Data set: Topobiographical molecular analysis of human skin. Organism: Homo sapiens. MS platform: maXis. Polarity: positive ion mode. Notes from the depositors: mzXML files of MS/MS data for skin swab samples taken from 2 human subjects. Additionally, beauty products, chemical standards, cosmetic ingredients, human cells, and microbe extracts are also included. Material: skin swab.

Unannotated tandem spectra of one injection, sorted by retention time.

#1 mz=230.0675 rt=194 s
149.0592 = 100, 211.0956 = 61, 105.0335 = 32, 230.0694 = 31, 150.0624 = 17, 212.0989 = 14, 106.0358 = 7, 151.0629 = 3, 197.0075 = 3, 160.9883 = 3, 215.0222 = 2, 107.0429 = 2, 179.0019 = 2, 123.0434 = 2, 163.0276 = 2, 213.1057 = 2, 122.0662 = 1, 106.0783 = 1

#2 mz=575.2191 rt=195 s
365.1356 = 100, 366.1371 = 14, 233.0809 = 12, 283.1921 = 6, 337.1020 = 6, 338.1147 = 6, 452.1413 = 6, 539.3082 = 6, 219.1322 = 5, 367.1340 = 5, 535.4691 = 5, 558.2021 = 5, 149.0605 = 5, 238.2281 = 5, 363.1919 = 5, 145.0413 = 5, 212.1287 = 5, 365.0926 = 5

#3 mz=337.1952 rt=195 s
337.1971 = 100, 335.1808 = 19, 321.1652 = 9, 225.1622 = 8, 203.1169 = 8, 253.0775 = 8, 299.0732 = 7, 326.1583 = 7, 219.0557 = 7, 267.0876 = 7, 317.2155 = 7, 78.0657 = 7, 130.0700 = 7, 209.1538 = 7, 222.1503 = 7, 226.1178 = 7, 105.0325 = 7, 185.1332 = 7

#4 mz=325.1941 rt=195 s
325.1971 = 100, 323.1808 = 33, 323.1454 = 24, 291.1939 = 14, 285.2787 = 13, 309.2024 = 12, 119.0841 = 11, 251.1613 = 11, 113.0636 = 11, 183.0975 = 10, 209.1501 = 10, 301.0982 = 10, 149.0965 = 10, 267.2611 = 10, 157.1205 = 9, 273.1793 = 9, 105.0712 = 8, 245.0518 = 8

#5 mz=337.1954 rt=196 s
337.1993 = 100, 335.1833 = 19, 335.1411 = 16, 253.1820 = 10, 295.0846 = 10, 107.0882 = 10, 250.1133 = 10, 285.1024 = 10, 217.0741 = 9, 109.0661 = 8, 170.0922 = 8, 121.1060 = 8, 279.1285 = 8, 119.0841 = 8, 156.0955 = 8, 161.0927 = 8, 181.0577 = 8, 243.0951 = 8

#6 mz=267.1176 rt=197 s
267.1199 = 100, 265.1371 = 32, 191.1059 = 13, 109.0695 = 9, 249.1442 = 8, 167.1042 = 7, 207.1373 = 7, 185.1360 = 7, 171.1154 = 7, 203.1527 = 6, 247.1333 = 6, 97.0640 = 6, 219.1010 = 5, 107.0516 = 5, 135.0923 = 5, 224.1283 = 5, 263.0482 = 5, 99.0465 = 5

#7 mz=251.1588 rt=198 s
251.1614 = 100, 249.1501 = 14, 175.1438 = 9, 175.0761 = 8, 126.0698 = 5, 197.0735 = 5, 193.1578 = 5, 149.0947 = 5, 179.0755 = 5, 209.1596 = 5, 211.0587 = 5, 220.0986 = 5, 113.0953 = 4, 115.9590 = 4, 142.0472 = 4, 195.0968 = 4, 241.0843 = 4, 108.0883 = 4

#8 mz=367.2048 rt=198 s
365.1361 = 100, 367.2086 = 62, 251.1249 = 22, 365.1920 = 20, 309.1676 = 12, 365.2243 = 7, 183.1019 = 6, 265.1415 = 5, 291.1590 = 4, 252.1264 = 4, 310.1735 = 4, 243.1050 = 3, 307.1494 = 3, 195.1009 = 3, 293.1307 = 3, 349.2039 = 3, 202.0897 = 3, 95.0880 = 3

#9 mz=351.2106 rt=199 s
351.2134 = 100, 349.1571 = 8, 349.2007 = 8, 235.0920 = 3, 293.1374 = 3, 333.2039 = 3, 225.2517 = 3, 291.1191 = 3, 315.1826 = 3, 153.1289 = 3, 221.1173 = 3, 251.1286 = 3, 169.1626 = 3, 214.0761 = 3, 123.0764 = 2, 206.0858 = 2, 247.0851 = 2, 292.1547 = 2

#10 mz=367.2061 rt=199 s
365.1337 = 100, 367.2080 = 49, 251.1249 = 34, 365.1937 = 27, 309.1676 = 15, 293.1330 = 9, 223.1289 = 7, 291.1545 = 6, 310.1665 = 5, 267.1546 = 5, 225.1055 = 5, 329.1741 = 5, 111.0412 = 5, 301.1465 = 4, 309.2179 = 4, 234.0609 = 3, 143.1131 = 3, 223.0876 = 3

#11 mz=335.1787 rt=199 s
335.1818 = 100, 149.0598 = 40, 333.1652 = 21, 150.0629 = 21, 221.0806 = 13, 255.1247 = 12, 263.1578 = 11, 283.1820 = 9, 105.0331 = 9, 271.1186 = 9, 309.1760 = 9, 211.1482 = 8, 229.1233 = 8, 243.0670 = 8, 116.0725 = 8, 185.9429 = 8, 199.1077 = 8, 272.0720 = 8

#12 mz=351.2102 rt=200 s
351.2142 = 100, 235.0913 = 13, 349.1618 = 12, 349.1950 = 11, 236.0979 = 9, 253.0553 = 7, 333.2081 = 5, 209.1107 = 5, 297.1680 = 5, 233.0755 = 5, 195.0940 = 5, 174.0641 = 4, 123.0422 = 4, 263.1093 = 4, 299.2141 = 4, 200.0655 = 4, 105.0719 = 4, 165.1298 = 4

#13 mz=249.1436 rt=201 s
249.1457 = 100, 123.0779 = 13, 173.0975 = 10, 105.0712 = 7, 189.1228 = 7, 135.0853 = 6, 91.0538 = 6, 215.1339 = 6, 247.0913 = 6, 189.1638 = 6, 203.1027 = 6, 206.0800 = 6, 115.0552 = 5, 151.1182 = 5, 187.1458 = 5, 208.0655 = 5, 231.1107 = 5, 241.0595 = 5

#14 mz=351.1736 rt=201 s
235.0964 = 100, 293.1346 = 98, 307.1400 = 54, 191.0558 = 44, 232.0910 = 44, 335.1880 = 39, 151.0938 = 28, 325.1576 = 27, 349.1543 = 27, 233.1189 = 25, 333.1719 = 25, 349.1996 = 25, 123.0830 = 24, 289.1316 = 23, 128.0643 = 23, 125.0984 = 22, 335.2254 = 22, 109.0621 = 21

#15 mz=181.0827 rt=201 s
105.0332 = 100, 163.0755 = 21, 124.0439 = 16, 156.1369 = 14, 165.0914 = 11, 147.0450 = 11, 165.1247 = 10, 97.0663 = 9, 121.0993 = 9, 105.0549 = 9, 123.0450 = 9, 155.0737 = 9, 98.9593 = 9, 115.0509 = 9, 125.0582 = 9, 150.9838 = 9, 117.0642 = 8, 121.0687 = 8

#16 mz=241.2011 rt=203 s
241.2017 = 100, 201.1112 = 17, 105.0707 = 12, 163.0750 = 11, 207.1360 = 11, 225.1102 = 10, 225.1451 = 9, 205.1228 = 9, 223.1697 = 9, 207.1017 = 9, 239.1604 = 9, 129.0553 = 9, 221.1506 = 9, 222.1502 = 9, 123.1147 = 8, 223.1325 = 8, 138.0288 = 7, 239.1256 = 7

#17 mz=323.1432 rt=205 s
323.1458 = 100, 285.2775 = 15, 321.1688 = 13, 289.1786 = 11, 203.1083 = 8, 307.1918 = 7, 265.1065 = 7, 200.0935 = 6, 303.2905 = 6, 107.0826 = 5, 201.0931 = 5, 261.0814 = 5, 287.1806 = 5, 321.1160 = 5, 119.0884 = 5, 197.1264 = 5, 219.0968 = 5, 263.1607 = 5

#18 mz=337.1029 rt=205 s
337.1035 = 100, 335.1832 = 16, 193.0693 = 4, 290.1734 = 4, 191.1129 = 3, 248.1080 = 3, 113.0593 = 3, 133.1017 = 3, 164.1119 = 3, 303.2096 = 3, 137.0612 = 3, 195.0939 = 3, 319.1102 = 3, 144.0946 = 3, 149.0964 = 3, 163.1100 = 3, 175.1121 = 3, 269.0861 = 3

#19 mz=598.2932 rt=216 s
598.2946 = 100, 184.0732 = 72, 124.9994 = 13, 595.3444 = 12, 179.0754 = 10, 349.1558 = 8, 367.8823 = 8, 117.0921 = 7, 383.2156 = 7, 596.3452 = 7, 293.1750 = 6, 299.0559 = 6, 435.2649 = 6, 391.1805 = 6, 470.4416 = 6, 102.0546 = 6, 279.8296 = 6, 285.0888 = 6

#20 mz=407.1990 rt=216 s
407.2007 = 100, 405.1862 = 20, 309.1639 = 13, 251.1252 = 11, 308.1560 = 10, 151.1175 = 9, 391.2434 = 9, 97.0659 = 9, 181.1272 = 9, 389.2404 = 9, 204.0984 = 8, 153.1289 = 8, 211.1279 = 8, 235.1297 = 8, 186.0974 = 7, 197.0092 = 7, 234.1004 = 7, 287.1267 = 7

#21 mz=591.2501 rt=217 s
365.1350 = 100, 249.1029 = 24, 366.1408 = 21, 277.1423 = 15, 251.1275 = 14, 231.1259 = 13, 346.2162 = 11, 589.2104 = 11, 172.0972 = 11, 461.1820 = 11, 538.7081 = 11, 444.7650 = 10, 119.0863 = 10, 331.6785 = 10, 367.1466 = 10, 151.0424 = 10, 223.1649 = 10, 357.2075 = 10

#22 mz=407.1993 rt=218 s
407.2036 = 100, 251.1226 = 19, 163.1094 = 11, 389.1997 = 10, 405.2259 = 10, 373.1825 = 10, 183.1126 = 8, 371.2572 = 8, 405.1880 = 8, 151.1099 = 8, 229.1063 = 8, 392.7275 = 8, 147.0450 = 7, 153.0871 = 7, 182.0730 = 7, 252.1927 = 7, 240.0544 = 7, 250.1163 = 7

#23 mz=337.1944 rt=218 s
337.1967 = 100, 335.1835 = 21, 161.1406 = 10, 302.1583 = 10, 210.0980 = 10, 207.1346 = 9, 173.0923 = 9, 137.1311 = 8, 151.1121 = 8, 156.1128 = 8, 223.0223 = 8, 235.1603 = 8, 335.2217 = 8, 108.0593 = 7, 178.0712 = 7, 207.0916 = 7, 223.0728 = 7, 249.1583 = 7

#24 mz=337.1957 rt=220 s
337.1979 = 100, 335.1789 = 19, 189.1228 = 9, 305.1376 = 8, 249.1363 = 8, 277.1721 = 8, 197.1320 = 6, 147.0836 = 6, 184.0824 = 6, 117.0771 = 6, 129.0742 = 6, 207.0916 = 6, 285.0889 = 6, 171.1335 = 6, 227.0575 = 6, 184.1067 = 6, 109.0648 = 5, 111.0783 = 5

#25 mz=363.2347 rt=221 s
163.0743 = 100, 164.0783 = 85, 345.2262 = 79, 105.0350 = 30, 201.1073 = 28, 361.1638 = 28, 185.0865 = 24, 277.1092 = 23, 155.1051 = 22, 143.1053 = 20, 203.1240 = 19, 305.1341 = 19, 123.1131 = 18, 210.1544 = 18, 258.1299 = 18, 327.2209 = 18, 340.1796 = 18, 157.0681 = 17

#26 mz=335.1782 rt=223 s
335.1817 = 100, 149.0577 = 26, 333.1679 = 13, 105.0345 = 11, 150.0622 = 11, 299.1832 = 9, 275.1337 = 7, 258.0802 = 7, 133.0642 = 6, 195.0973 = 6, 201.1327 = 6, 207.1031 = 6, 275.1667 = 6, 333.2228 = 6, 117.0664 = 6, 140.0802 = 6, 251.0763 = 6, 277.1026 = 6

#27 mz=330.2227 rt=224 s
149.0589 = 100, 295.1893 = 66, 209.1166 = 41, 105.0331 = 39, 150.0626 = 19, 293.1720 = 13, 197.1182 = 13, 279.1889 = 11, 296.1948 = 11, 137.0961 = 10, 145.0952 = 9, 299.0916 = 9, 300.0946 = 8, 297.2012 = 8, 241.1954 = 7, 235.0718 = 7, 178.1667 = 6, 275.1666 = 6

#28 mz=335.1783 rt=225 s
335.1804 = 100, 149.0587 = 22, 333.1674 = 19, 150.0632 = 13, 299.2010 = 8, 292.1819 = 7, 317.2099 = 7, 204.1012 = 5, 275.1237 = 5, 233.0977 = 5, 161.0977 = 5, 207.1402 = 5, 155.0811 = 5, 246.1110 = 5, 274.1222 = 5, 298.0528 = 5, 297.1645 = 5, 136.0738 = 4

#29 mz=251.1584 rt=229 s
251.1616 = 100, 249.1446 = 14, 191.1034 = 13, 249.0408 = 11, 233.1515 = 11, 230.0753 = 8, 194.0929 = 8, 223.0580 = 7, 233.1100 = 7, 162.1340 = 7, 204.0900 = 7, 109.0329 = 7, 200.0655 = 7, 205.0938 = 7, 209.0677 = 7, 149.0960 = 7, 249.1058 = 7, 96.0871 = 6

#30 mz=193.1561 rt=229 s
105.0329 = 100, 135.1154 = 35, 123.0423 = 17, 176.1521 = 13, 106.0363 = 10, 133.1001 = 9, 175.1435 = 9, 177.0901 = 9, 174.0720 = 8, 93.0691 = 6, 193.1575 = 6, 138.0990 = 6, 94.0652 = 6, 119.0885 = 6, 153.1339 = 6, 153.0552 = 6, 159.0703 = 6, 170.0145 = 6

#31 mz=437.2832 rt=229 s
437.2876 = 100, 435.2317 = 38, 435.2644 = 26, 321.0727 = 10, 371.1118 = 9, 418.2504 = 9, 372.1236 = 8, 222.1207 = 7, 349.7841 = 7, 135.0808 = 7, 165.0813 = 7, 185.0873 = 7, 245.1078 = 7, 281.1340 = 7, 105.0692 = 7, 222.0852 = 7, 258.0898 = 7, 435.1615 = 7

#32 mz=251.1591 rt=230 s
251.1610 = 100, 249.1448 = 18, 233.1542 = 8, 149.1292 = 7, 148.0811 = 5, 135.0817 = 5, 141.0891 = 5, 152.0753 = 5, 157.1030 = 5, 167.0181 = 5, 116.9997 = 5, 196.0699 = 5, 203.0908 = 5, 215.0983 = 5, 232.1002 = 5, 97.0130 = 5, 136.9868 = 5, 147.0764 = 5

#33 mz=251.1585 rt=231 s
251.1614 = 100, 249.1441 = 35, 233.1514 = 19, 193.1190 = 12, 133.1008 = 11, 247.0881 = 10, 229.0961 = 9, 183.0560 = 8, 235.1754 = 8, 179.1419 = 8, 119.0862 = 8, 121.0993 = 8, 166.0969 = 8, 171.0242 = 8, 221.1438 = 7, 175.1064 = 7, 201.0621 = 7, 217.1245 = 7

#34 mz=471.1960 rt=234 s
309.1464 = 100, 310.1498 = 28, 261.1086 = 13, 235.0740 = 10, 311.1569 = 9, 469.2452 = 8, 148.0454 = 5, 147.0421 = 5, 187.0767 = 5, 103.0544 = 5, 163.0760 = 5, 222.0643 = 4, 252.0767 = 4, 267.0921 = 4, 207.0820 = 4, 233.0790 = 4, 131.0832 = 4, 227.0664 = 4

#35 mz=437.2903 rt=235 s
437.2846 = 100, 435.2706 = 43, 435.2325 = 39, 119.0840 = 13, 127.1143 = 9, 313.1000 = 8, 321.2220 = 8, 207.1440 = 8, 305.0715 = 8, 181.0522 = 7, 369.1340 = 7, 155.9761 = 7, 97.0639 = 7, 260.1987 = 7, 273.0960 = 7, 399.1041 = 7, 120.0863 = 6, 126.0318 = 6

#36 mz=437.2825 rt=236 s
437.2848 = 100, 435.2387 = 28, 435.3194 = 8, 419.2769 = 8, 133.0975 = 6, 332.2001 = 5, 377.1913 = 5, 105.0671 = 5, 167.0720 = 5, 321.1616 = 5, 345.1331 = 5, 169.1135 = 5, 305.1793 = 5, 399.2552 = 5, 123.1183 = 4, 209.0733 = 4, 227.1234 = 4, 342.2030 = 4

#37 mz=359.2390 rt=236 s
163.0740 = 100, 105.0329 = 45, 164.0787 = 18, 106.0384 = 12, 125.0969 = 8, 133.0664 = 6, 105.0691 = 6, 265.1772 = 6, 323.1833 = 5, 262.1137 = 5, 244.0723 = 5, 107.0490 = 5, 153.0913 = 4, 209.1509 = 4, 285.2232 = 4, 123.0786 = 4, 135.0391 = 4, 165.0864 = 4

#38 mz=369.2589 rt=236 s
367.2086 = 100, 105.0712 = 15, 135.0784 = 14, 193.1191 = 13, 367.1419 = 12, 181.1236 = 10, 268.1608 = 10, 101.0589 = 9, 124.0577 = 9, 285.2870 = 9, 322.1993 = 9, 91.0499 = 9, 163.1109 = 9, 225.1435 = 9, 293.1729 = 9, 229.1082 = 8, 267.1551 = 8, 286.0699 = 8

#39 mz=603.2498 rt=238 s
365.1350 = 100, 366.1391 = 28, 261.1107 = 22, 367.1031 = 7, 363.1711 = 4, 263.1081 = 4, 125.0939 = 4, 367.1399 = 4, 262.1115 = 3, 367.1829 = 3, 321.1971 = 3, 365.1934 = 3, 219.1404 = 3, 162.0656 = 3, 370.1010 = 3, 389.2365 = 3, 475.7084 = 3, 534.3192 = 3

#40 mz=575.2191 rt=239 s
337.1035 = 100, 261.1092 = 49, 338.1090 = 19, 339.1103 = 7, 501.3190 = 5, 365.1394 = 5, 105.0711 = 5, 335.1803 = 5, 339.1682 = 4, 452.4116 = 4, 337.2041 = 4, 97.0648 = 4, 503.3093 = 4, 127.1121 = 4, 305.1687 = 4, 178.1348 = 3, 231.1228 = 3, 311.1822 = 3

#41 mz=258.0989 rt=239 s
163.0749 = 100, 105.0333 = 37, 239.1266 = 34, 258.1006 = 19, 164.0776 = 15, 240.1307 = 10, 197.0102 = 4, 106.0364 = 3, 117.0905 = 2, 165.0814 = 2, 178.9990 = 2, 241.1342 = 2, 117.0039 = 1, 133.0182 = 1, 160.9883 = 1

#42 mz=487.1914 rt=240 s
325.1434 = 100, 326.1458 = 17, 261.1086 = 14, 178.0624 = 7, 453.2529 = 7, 147.0418 = 6, 327.1486 = 6, 251.1601 = 5, 103.0546 = 5, 107.0495 = 5, 133.0635 = 5, 301.1671 = 5, 392.2035 = 5, 449.2893 = 5, 215.0224 = 5, 451.2308 = 5, 131.0467 = 4, 153.0533 = 4

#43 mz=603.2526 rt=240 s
365.1342 = 100, 366.1391 = 20, 261.1081 = 18, 367.1414 = 8, 387.1410 = 5, 262.1162 = 4, 367.2054 = 3, 433.1751 = 3, 415.2223 = 2, 147.0739 = 2, 205.1363 = 2, 547.2133 = 2, 164.0839 = 2, 289.1752 = 2, 331.1789 = 2, 377.2358 = 2, 453.2704 = 2, 151.0751 = 2

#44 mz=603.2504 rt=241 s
365.1339 = 100, 261.1096 = 32, 366.1385 = 28, 367.1411 = 11, 262.1153 = 5, 431.1682 = 5, 387.1447 = 5, 281.1781 = 5, 437.0959 = 5, 143.1082 = 4, 401.1243 = 4, 289.1346 = 4, 379.2560 = 4, 251.1265 = 4, 105.0351 = 4, 185.1033 = 4, 337.1041 = 4, 391.2040 = 4

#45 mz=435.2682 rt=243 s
435.2688 = 100, 401.2169 = 91, 227.1276 = 36, 213.1120 = 30, 402.2154 = 29, 245.1371 = 26, 228.1304 = 20, 123.0433 = 19, 231.1231 = 19, 383.2029 = 17, 377.1873 = 13, 433.2151 = 13, 433.2536 = 11, 317.6573 = 8, 433.1821 = 8, 319.1877 = 8, 420.2856 = 8, 137.0985 = 7

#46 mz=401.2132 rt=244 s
401.2150 = 100, 227.1259 = 23, 383.2041 = 18, 171.1014 = 18, 245.1368 = 13, 213.1096 = 12, 163.0750 = 12, 349.2400 = 11, 157.0846 = 10, 399.3101 = 9, 210.0807 = 9, 369.2264 = 8, 387.2318 = 8, 189.1122 = 8, 125.0948 = 7, 295.1869 = 6, 344.2362 = 6, 126.0988 = 6

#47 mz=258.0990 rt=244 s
163.0751 = 100, 239.1277 = 78, 105.0331 = 41, 258.1007 = 27, 240.1301 = 19, 117.0910 = 18, 164.0786 = 16, 197.0117 = 5, 215.0191 = 3, 118.0933 = 3, 123.0422 = 3, 179.0038 = 3, 197.0802 = 3, 160.9903 = 3, 106.0358 = 2, 242.1362 = 2, 206.0889 = 2, 241.1380 = 2

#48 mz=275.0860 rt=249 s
275.0884 = 100, 213.0910 = 12, 224.1102 = 9, 254.1253 = 9, 183.1152 = 8, 189.0681 = 7, 215.1741 = 7, 248.1173 = 7, 147.1173 = 7, 181.1229 = 7, 219.1115 = 7, 131.0854 = 6, 145.0651 = 6, 185.1277 = 6, 217.0094 = 6, 111.1144 = 6, 137.0612 = 6, 139.0702 = 6

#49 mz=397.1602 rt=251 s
245.1162 = 100, 397.1627 = 93, 175.0399 = 47, 327.0828 = 34, 153.0890 = 23, 147.0477 = 22, 394.2247 = 22, 221.1504 = 22, 361.2419 = 22, 246.1219 = 21, 247.1327 = 21, 337.1105 = 20, 127.1083 = 19, 395.2016 = 18, 363.2549 = 18, 395.2386 = 17, 91.0552 = 17, 189.0541 = 16

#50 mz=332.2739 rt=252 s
149.0596 = 100, 105.0326 = 35, 150.0632 = 14, 314.2686 = 13, 106.0352 = 11, 167.0694 = 11, 330.2678 = 10, 278.2421 = 8, 106.0495 = 7, 95.0511 = 6, 112.0869 = 6, 125.0961 = 6, 139.1124 = 6, 299.1418 = 6, 304.1589 = 6, 226.1028 = 6, 123.0794 = 5, 167.1413 = 5

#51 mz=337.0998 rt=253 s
337.1044 = 100, 335.1810 = 17, 295.1904 = 8, 305.1620 = 7, 223.1679 = 6, 247.1258 = 6, 318.2078 = 6, 321.2105 = 6, 335.1479 = 5, 129.0580 = 5, 261.0751 = 5, 273.1915 = 5, 277.1357 = 5, 183.1153 = 5, 101.0589 = 5, 173.1316 = 5, 180.9212 = 5, 187.0996 = 5

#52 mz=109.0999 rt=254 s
109.1008 = 100, 94.0768 = 5

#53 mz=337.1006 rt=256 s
337.1034 = 100, 335.2201 = 19, 335.1841 = 11, 335.1416 = 9, 233.1298 = 6, 183.0668 = 5, 119.0450 = 4, 316.2741 = 4, 107.0922 = 4, 303.1577 = 4, 202.1037 = 4, 232.9944 = 4, 310.1064 = 4, 149.0622 = 4, 180.0931 = 4, 193.0887 = 4, 247.1506 = 4, 288.1618 = 4

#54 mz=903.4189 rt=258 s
471.1885 = 100, 301.0939 = 31, 472.1917 = 31, 245.0682 = 28, 263.0795 = 26, 227.0589 = 24, 903.4271 = 16, 319.1059 = 13, 283.0832 = 12, 473.1952 = 7, 209.0475 = 6, 475.1777 = 5, 121.0682 = 5, 455.2261 = 5, 117.0722 = 4, 147.0803 = 4, 183.1126 = 4, 549.3223 = 4

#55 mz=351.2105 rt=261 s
351.2135 = 100, 349.1926 = 18, 149.0989 = 8, 279.6900 = 5, 97.0659 = 5, 137.0984 = 5, 153.0871 = 5, 187.1104 = 5, 189.1064 = 5, 241.0719 = 5, 247.1792 = 5, 299.2106 = 5, 127.0808 = 5, 135.0771 = 5, 198.1158 = 5, 291.2718 = 5, 331.2297 = 5, 107.0140 = 5

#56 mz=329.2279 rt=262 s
149.0594 = 100, 293.2091 = 86, 311.2209 = 35, 157.1221 = 32, 155.1062 = 24, 105.0325 = 23, 211.1321 = 21, 139.1097 = 20, 294.2133 = 18, 151.1091 = 15, 195.1385 = 14, 291.1911 = 14, 275.2031 = 12, 295.1848 = 11, 153.0913 = 10, 312.2227 = 10, 163.1119 = 9, 173.1172 = 9

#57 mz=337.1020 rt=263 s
337.1024 = 100, 305.1759 = 6, 318.2130 = 5, 211.1396 = 5, 321.1688 = 5, 105.0681 = 4, 335.1844 = 4, 183.8990 = 4, 219.1351 = 3, 121.0666 = 3, 288.1114 = 3, 113.0953 = 3, 189.1256 = 3, 248.2083 = 3, 99.0840 = 3, 236.0911 = 3, 260.1700 = 3, 321.2061 = 3

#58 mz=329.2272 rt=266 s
149.0594 = 100, 157.1223 = 51, 293.2094 = 44, 105.0318 = 32, 311.2176 = 18, 294.2094 = 16, 139.1094 = 14, 195.1351 = 11, 155.1050 = 10, 151.1090 = 9, 156.1076 = 8, 131.0841 = 8, 198.1382 = 7, 208.1429 = 7, 295.2210 = 7, 210.1123 = 6, 123.0385 = 6, 140.1131 = 6

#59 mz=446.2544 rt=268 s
321.1711 = 100, 245.1378 = 51, 429.2484 = 37, 145.0691 = 35, 259.1529 = 33, 227.1275 = 32, 430.2551 = 31, 253.1427 = 30, 411.2368 = 27, 233.1183 = 26, 147.0460 = 21, 427.2331 = 19, 191.0742 = 17, 322.1763 = 17, 213.1112 = 15, 409.2211 = 15, 241.1418 = 14, 103.0210 = 12

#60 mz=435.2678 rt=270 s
435.2705 = 100, 433.2581 = 35, 433.2147 = 13, 399.2383 = 9, 249.1456 = 9, 229.1386 = 8, 227.1328 = 8, 333.1247 = 7, 417.2578 = 7, 245.1391 = 6, 281.1482 = 6, 314.1493 = 6, 183.0979 = 6, 93.0690 = 6, 397.1763 = 6, 416.2237 = 6, 228.1432 = 5, 275.1863 = 5

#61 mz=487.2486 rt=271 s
469.2384 = 100, 227.1269 = 62, 365.1968 = 37, 299.1474 = 33, 245.1362 = 21, 103.0208 = 18, 470.2453 = 18, 451.2313 = 15, 484.2539 = 14, 147.0464 = 12, 453.2780 = 11, 179.1072 = 11, 133.0976 = 10, 228.1306 = 10, 121.0650 = 10, 431.2753 = 10, 225.1113 = 10, 467.2230 = 9

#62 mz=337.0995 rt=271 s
337.1030 = 100, 335.2138 = 8, 117.0684 = 8, 335.1815 = 7, 318.6615 = 5, 153.0894 = 5, 111.0788 = 5, 127.0717 = 4, 222.0819 = 4, 246.2013 = 4, 145.0627 = 4, 155.1033 = 4, 159.0795 = 4, 301.1884 = 4, 149.0575 = 4, 173.0555 = 4, 193.1272 = 4, 231.0864 = 4

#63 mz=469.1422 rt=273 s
469.1460 = 100, 467.2598 = 18, 466.2516 = 14, 435.2683 = 10, 262.1136 = 9, 433.2497 = 8, 209.1135 = 7, 133.1031 = 6, 243.1042 = 6, 267.1516 = 5, 107.0864 = 5, 319.1659 = 5, 170.1284 = 5, 246.1421 = 5, 263.1995 = 5, 280.9115 = 5, 127.0790 = 5, 193.1246 = 5

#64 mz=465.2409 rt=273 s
465.2440 = 100, 149.0601 = 13, 193.0830 = 10, 447.2253 = 7, 241.1459 = 7, 319.1836 = 7, 411.2496 = 7, 463.2655 = 7, 253.1453 = 7, 419.2590 = 7, 123.0477 = 6, 149.0203 = 6, 127.0785 = 6, 171.1152 = 6, 201.0847 = 6, 219.0997 = 6, 285.1828 = 6, 331.2079 = 6

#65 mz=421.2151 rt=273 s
421.2182 = 100, 419.2411 = 29, 233.1128 = 25, 385.2499 = 15, 401.2411 = 9, 386.2589 = 9, 229.1408 = 7, 298.2416 = 7, 385.6597 = 6, 149.0940 = 6, 211.0925 = 6, 400.2493 = 6, 278.2175 = 6, 351.1722 = 5, 95.0860 = 5, 142.1324 = 5, 161.1305 = 5, 165.0531 = 5

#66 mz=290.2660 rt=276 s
288.2888 = 100, 290.2677 = 54, 254.2475 = 34, 272.2574 = 28, 106.0864 = 7, 224.2382 = 6, 273.2635 = 5, 255.2475 = 4, 236.2363 = 4, 242.2478 = 4, 141.0891 = 3, 189.1274 = 3, 203.1140 = 3, 275.1590 = 3, 238.0900 = 3, 175.0938 = 3, 204.8660 = 3, 228.1013 = 3

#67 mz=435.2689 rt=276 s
435.2699 = 100, 399.2393 = 36, 433.2507 = 34, 227.1275 = 30, 400.2372 = 22, 229.1405 = 18, 433.2868 = 17, 245.1399 = 16, 433.2061 = 15, 401.2480 = 15, 230.1489 = 12, 351.0866 = 8, 341.1961 = 8, 191.0883 = 7, 211.0731 = 7, 228.1367 = 7, 417.2695 = 7, 123.0439 = 7

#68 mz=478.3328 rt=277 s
478.3354 = 100, 316.2837 = 49, 317.2871 = 13, 298.2739 = 9, 441.2520 = 7, 358.2925 = 6, 99.0404 = 6, 280.2643 = 5, 461.3173 = 4, 262.1169 = 4, 343.1765 = 4, 399.2371 = 4, 442.2611 = 4, 476.2730 = 4, 154.0257 = 4, 167.0694 = 4, 226.8328 = 4, 217.0329 = 4

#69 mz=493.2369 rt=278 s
493.2394 = 100, 251.1612 = 8, 473.3135 = 6, 477.2907 = 6, 273.1645 = 6, 211.1329 = 6, 164.1171 = 6, 245.1348 = 6, 191.1404 = 5, 247.1288 = 5, 357.1060 = 5, 457.2849 = 5, 275.1171 = 5, 347.6714 = 5, 128.0620 = 4, 143.1083 = 4, 271.1643 = 4, 274.1725 = 4

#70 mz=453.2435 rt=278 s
453.2440 = 100, 451.2449 = 23, 99.0444 = 13, 217.1280 = 11, 259.2088 = 10, 295.0946 = 10, 121.1015 = 9, 199.1133 = 9, 253.1596 = 9, 141.0678 = 9, 197.1404 = 9, 248.1080 = 9, 420.2244 = 9, 141.0891 = 9, 212.0997 = 9, 229.1624 = 9, 233.0753 = 9, 260.1539 = 9

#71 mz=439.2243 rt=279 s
439.2285 = 100, 437.2468 = 13, 253.1502 = 13, 422.2197 = 13, 183.1395 = 9, 377.9563 = 9, 386.1674 = 8, 423.2377 = 8, 437.2768 = 8, 123.0058 = 8, 165.0914 = 8, 178.1322 = 8, 309.1724 = 8, 436.2465 = 8, 125.0606 = 7, 211.1857 = 7, 346.0903 = 7, 149.0958 = 7

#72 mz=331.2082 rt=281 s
149.0598 = 100, 171.1005 = 24, 279.1937 = 20, 189.1115 = 19, 125.0954 = 13, 105.0340 = 13, 295.2247 = 6, 277.2136 = 5, 296.1885 = 5, 190.1162 = 5, 280.1965 = 5, 143.1080 = 5, 139.1118 = 4, 150.0624 = 4, 297.2026 = 4, 167.0721 = 4, 107.0868 = 4, 313.1924 = 3

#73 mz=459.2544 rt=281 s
253.1424 = 100, 441.2457 = 50, 423.2346 = 47, 271.1525 = 46, 227.1276 = 26, 280.2629 = 25, 245.1391 = 23, 457.2600 = 21, 442.3146 = 18, 107.0861 = 15, 442.2495 = 15, 424.2365 = 14, 246.1456 = 14, 249.1428 = 14, 459.2584 = 14, 443.3170 = 13, 105.0673 = 13, 262.2514 = 13

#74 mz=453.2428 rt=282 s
453.2462 = 100, 227.1278 = 34, 451.2643 = 23, 345.2367 = 15, 451.2169 = 14, 451.2310 = 13, 107.0861 = 12, 399.2515 = 12, 176.1187 = 11, 314.1495 = 11, 159.1155 = 10, 336.2274 = 10, 330.2500 = 10, 233.1859 = 10, 260.1701 = 10, 419.2957 = 10, 450.2406 = 10, 109.0661 = 9
